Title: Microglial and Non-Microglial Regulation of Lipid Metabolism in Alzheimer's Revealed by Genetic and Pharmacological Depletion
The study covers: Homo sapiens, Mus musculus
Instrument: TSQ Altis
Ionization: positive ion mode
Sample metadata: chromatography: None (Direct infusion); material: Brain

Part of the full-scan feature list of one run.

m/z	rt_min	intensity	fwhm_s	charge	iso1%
979.9	5.98	1.9e5	7	-	-
762.8	5.98	1.9e5	10	-	-
934.8	5.98	1.6e5	12	-	-
888.9	5.99	1.7e5	9	-	-
937.9	6.01	1.9e5	6	-	-
951.0	6.01	1.8e5	10	-	-
986.0	6.01	1.8e5	30	1	85
979.1	6.01	1.7e5	14	-	-
918.9	6.01	1.6e5	16	-	-
659.4	6.02	2.4e5	28	-	-
715.5	6.02	2.4e5	54	-	-
801.9	6.02	2.3e5	10	-	-
786.0	6.02	2.0e5	9	-	-
714.0	6.02	2.0e5	10	-	-
989.9	6.02	1.9e5	26	-	-
939.8	6.02	1.5e5	15	-	-
985.5	6.03	2.3e5	74	-	-
921.7	6.03	2.3e5	6	-	-
936.4	6.03	2.2e5	7	-	-
649.7	6.03	2.2e5	14	-	-
912.0	6.03	2.2e5	12	-	-
989.4	6.03	2.1e5	38	-	-
905.8	6.03	1.9e5	8	-	-
919.9	6.03	1.9e5	9	-	-
895.1	6.05	2.4e5	8	-	-
706.0	6.05	2.1e5	13	-	-
703.4	6.05	2.0e5	67	-	-
621.5	6.06	2.3e5	23	-	-
891.0	6.06	2.1e5	14	-	-
706.9	6.06	2.1e5	10	-	-
728.1	6.06	1.9e5	19	-	-
925.1	6.06	1.7e5	7	-	-
837.0	6.07	2.4e5	6	-	-
997.9	6.07	2.4e5	27	-	-
666.9	6.07	2.2e5	4	-	-
971.7	6.07	2.2e5	12	1	92
660.9	6.07	2.1e5	7	-	-
917.0	6.07	2.1e5	4	-	-
611.6	6.07	1.8e5	10	-	-
634.6	6.07	1.5e5	8	-	-
